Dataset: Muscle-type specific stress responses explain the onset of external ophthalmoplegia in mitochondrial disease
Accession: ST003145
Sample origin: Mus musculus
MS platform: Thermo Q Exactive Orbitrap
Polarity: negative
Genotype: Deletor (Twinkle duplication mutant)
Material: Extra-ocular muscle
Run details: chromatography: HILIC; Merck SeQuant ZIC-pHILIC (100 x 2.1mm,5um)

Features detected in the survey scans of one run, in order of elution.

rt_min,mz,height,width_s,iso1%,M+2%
4.20,208.075,9.7e5,5,-,-
4.20,231.135,9.7e5,5,-,-
4.20,199.098,9.0e5,6,-,-
4.20,187.109,8.7e5,6,-,-
4.20,188.002,8.4e5,5,-,-
4.20,233.103,8.3e5,6,-,-
4.20,201.077,8.2e5,6,-,-
4.20,287.186,8.2e5,6,-,-
4.20,130.033,8.0e5,5,-,-
4.20,128.586,7.6e5,5,-,-
4.20,147.066,7.6e5,5,-,-
4.20,145.051,7.0e5,6,-,-
4.20,215.092,6.9e5,6,-,-
4.20,135.074,6.9e5,5,-,-
4.20,131.035,6.8e5,5,-,-
4.20,242.983,6.6e5,5,-,-
4.20,176.039,6.3e5,5,-,-
4.20,122.038,6.2e5,5,-,-
4.20,273.171,6.0e5,7,-,-
4.20,136.082,5.8e5,10,-,-
4.20,133.051,5.8e5,5,-,-
4.20,213.077,5.5e5,5,-,-
4.20,333.156,5.4e5,6,-,-
4.20,251.104,5.3e5,6,-,-
4.20,258.146,5.0e5,10,-,-
4.20,217.108,4.9e5,5,-,-
4.20,313.106,4.8e5,5,-,-
4.20,189.077,4.6e5,6,-,-
4.20,71.014,4.6e5,9,-,-
4.20,301.202,4.6e5,7,-,-
4.20,187.061,4.4e5,9,-,-
4.20,126.002,4.3e5,5,-,-
4.20,261.134,4.1e5,5,-,-
4.20,271.155,4.0e5,5,-,-
4.20,146.028,3.9e5,5,-,-
4.20,181.087,3.8e5,7,-,-
4.20,175.098,3.8e5,6,-,-
4.20,241.144,3.5e5,5,-,-
4.20,155.071,3.4e5,6,-,-
4.20,93.035,2.8e5,13,-,-
4.20,175.061,2.7e5,5,-,-
4.20,114.056,2.4e5,27,-,-
4.20,163.061,1.6e5,7,-,-
4.20,161.082,1.6e5,7,-,-
4.22,212.990,1.3e6,5,-,-
4.22,173.046,9.6e5,7,-,-
4.22,73.030,8.1e5,7,-,-
4.22,202.109,6.3e5,6,-,-
4.22,241.083,6.2e5,5,-,-
4.22,75.045,3.4e5,6,-,-
4.22,228.051,2.7e5,5,-,-
4.22,259.155,2.2e5,9,-,-
4.24,229.144,2.2e6,8,12,-
4.24,114.069,1.9e6,9,-,-
4.24,192.034,1.3e6,17,-,-
4.24,217.119,1.1e6,9,-,-
4.24,404.188,2.1e5,17,-,-
4.26,133.992,1.6e6,7,-,-
4.26,175.072,1.5e6,7,-,-
4.26,137.036,7.1e5,8,-,-
4.26,207.087,6.3e5,7,-,-
4.26,101.025,2.4e5,13,-,-
4.26,190.018,2.0e5,9,-,-
4.28,58.030,2.8e5,8,-,-
4.30,151.051,7.4e5,8,-,-
4.32,60.988,1.5e6,16,-,-
4.32,122.025,2.6e5,6,-,-
4.34,119.072,4.4e6,13,8,-
4.34,162.023,3.0e5,12,-,-
4.36,115.040,3.7e6,6,6,-
4.36,60.988,1.7e6,8,-,-
4.36,103.040,1.7e6,14,-,-
4.36,166.054,1.2e6,9,-,-
4.36,113.036,1.9e5,29,-,-
4.38,197.059,2.5e6,13,-,-
4.38,213.012,3.8e5,11,-,-
4.38,60.022,2.7e5,35,-,-
4.38,199.170,2.1e5,8,-,-
4.40,62.013,2.9e5,21,-,-
4.40,159.030,2.8e5,16,-,-
4.40,91.649,1.6e5,7,-,-
4.40,96.970,1.5e5,12,-,-
4.44,115.040,4.0e6,7,6,-
4.44,172.098,6.7e5,12,-,-
4.46,87.009,4.8e6,6,-,-
4.46,60.942,4.2e5,26,-,-
4.46,59.997,3.1e5,15,-,-
4.46,185.082,1.5e5,15,-,-
4.47,119.071,4.5e6,8,-,-
4.49,212.002,2.4e6,12,8,-
4.49,204.067,4.3e5,12,-,-
4.51,353.146,7.0e5,13,-,-
4.51,203.129,2.5e5,14,-,-
4.53,57.975,9.2e5,11,-,-
4.53,325.108,2.3e5,13,-,-
4.53,311.296,1.6e5,9,-,-
4.55,129.056,8.3e5,19,-,-
4.57,96.970,2.5e5,15,-,-
4.57,241.217,2.1e5,32,-,-
4.59,227.129,2.4e5,20,-,-
4.59,171.066,1.9e5,15,-,-
4.59,102.056,1.7e5,7,-,-
4.61,99.046,1.4e6,13,-,-
4.61,156.013,3.5e5,80,-,-
4.61,93.035,1.6e5,13,-,-
4.63,86.025,3.7e5,12,-,-
4.63,87.030,2.5e5,12,-,-
4.65,187.061,3.6e5,20,-,-
4.67,160.062,1.9e5,8,-,-
4.69,281.099,3.3e5,33,-,-
4.71,199.170,2.3e5,15,-,-
4.71,72.009,2.0e5,27,-,-
4.71,309.113,1.7e5,15,-,-
4.71,117.020,1.4e5,5,-,-
4.73,61.006,3.8e6,8,-,-
4.73,179.035,2.7e5,13,-,-
4.73,86.988,2.4e5,7,-,-
4.75,60.989,1.3e6,5,-,-
4.77,61.005,5.3e6,5,-,-
4.77,60.998,2.2e6,8,-,-
4.77,60.997,1.3e6,13,-,-
4.77,60.989,1.2e6,9,-,-
4.77,131.071,5.8e5,23,-,-
4.79,187.098,1.8e5,11,-,-
4.81,60.988,1.7e6,6,-,-
4.83,110.976,1.9e6,14,-,-
4.83,145.051,1.5e6,18,-,-
4.83,330.087,7.6e5,12,-,-
4.85,437.214,8.0e5,21,-,-
4.85,101.025,2.1e5,6,-,-
4.85,146.082,1.6e5,19,-,-
4.87,60.988,2.2e6,7,-,-
4.87,73.030,5.9e5,20,-,-
4.88,180.034,3.0e5,18,-,-
4.88,91.649,1.4e5,12,-,-
4.90,241.217,2.6e5,16,-,-
4.92,60.021,3.3e5,56,-,-
4.94,111.020,3.8e6,5,-,-
4.96,190.018,2.6e5,14,-,-
4.98,215.129,5.3e5,19,-,-
4.98,159.066,3.0e5,25,-,-
4.98,102.056,2.3e5,37,-,-
5.00,129.092,2.5e5,22,-,-
5.00,96.970,2.3e5,32,-,-
5.00,192.023,1.7e5,13,-,-
5.04,61.006,4.2e6,5,-,-
5.04,61.007,1.1e6,5,-,-
5.04,426.286,6.0e5,28,-,-
5.04,130.051,5.7e5,20,-,-
5.06,59.014,1.6e6,14,-,-
5.06,117.020,3.8e5,13,-,-
5.06,189.004,3.3e5,20,-,-
5.06,171.103,1.4e5,12,-,-
5.08,203.104,2.5e5,32,-,-
5.08,161.009,2.0e5,11,-,-
5.10,171.139,1.6e5,20,-,-
5.12,60.989,1.9e6,9,-,-
5.14,223.119,3.4e5,12,-,-
5.18,62.013,2.4e5,33,-,-
5.22,59.997,2.1e5,12,-,-
5.26,166.018,1.9e6,21,-,-
5.26,89.023,1.1e6,7,-,-
5.26,163.061,4.1e5,23,-,-
5.26,89.047,3.2e5,9,-,-
5.30,60.988,1.6e6,15,-,-
5.30,60.942,4.4e5,15,-,-
5.30,60.955,2.4e5,45,-,-
5.30,213.078,2.4e5,35,-,-
5.31,60.988,1.5e6,6,-,-
5.33,60.981,5.4e6,12,-,-
5.35,89.003,4.7e5,7,-,-
5.35,129.092,3.1e5,8,-,-
5.37,60.980,3.0e6,9,-,-
5.37,266.089,9.9e5,19,-,-
5.39,103.040,1.8e6,30,-,-
5.39,417.117,3.8e5,19,-,-
5.39,301.093,2.9e5,13,-,-
5.39,199.170,2.7e5,14,-,-
5.39,72.009,2.0e5,22,-,-
5.45,94.991,3.2e5,22,-,-
5.49,60.998,1.5e6,5,-,-
5.49,142.051,2.4e5,19,-,-
5.55,107.061,2.4e5,14,-,-
5.57,315.085,4.3e5,22,-,-
5.57,116.072,2.9e5,21,-,-
5.57,87.045,2.4e5,38,-,-
5.57,103.077,1.9e5,12,-,-
5.59,60.980,5.5e6,16,-,-
5.59,61.006,4.2e6,7,-,-
5.59,196.029,5.4e5,23,-,-
5.61,89.047,1.8e6,5,-,-
5.61,89.003,1.4e6,11,-,-
5.61,60.997,1.0e6,16,-,-
5.63,61.006,5.5e6,7,-,-
5.63,89.022,2.5e6,14,-,-
5.63,60.021,2.6e5,25,-,-
5.63,75.009,1.9e5,12,-,-
5.67,89.022,2.2e6,14,-,-
5.69,89.047,2.2e6,11,-,-
5.71,181.051,1.4e6,28,-,-
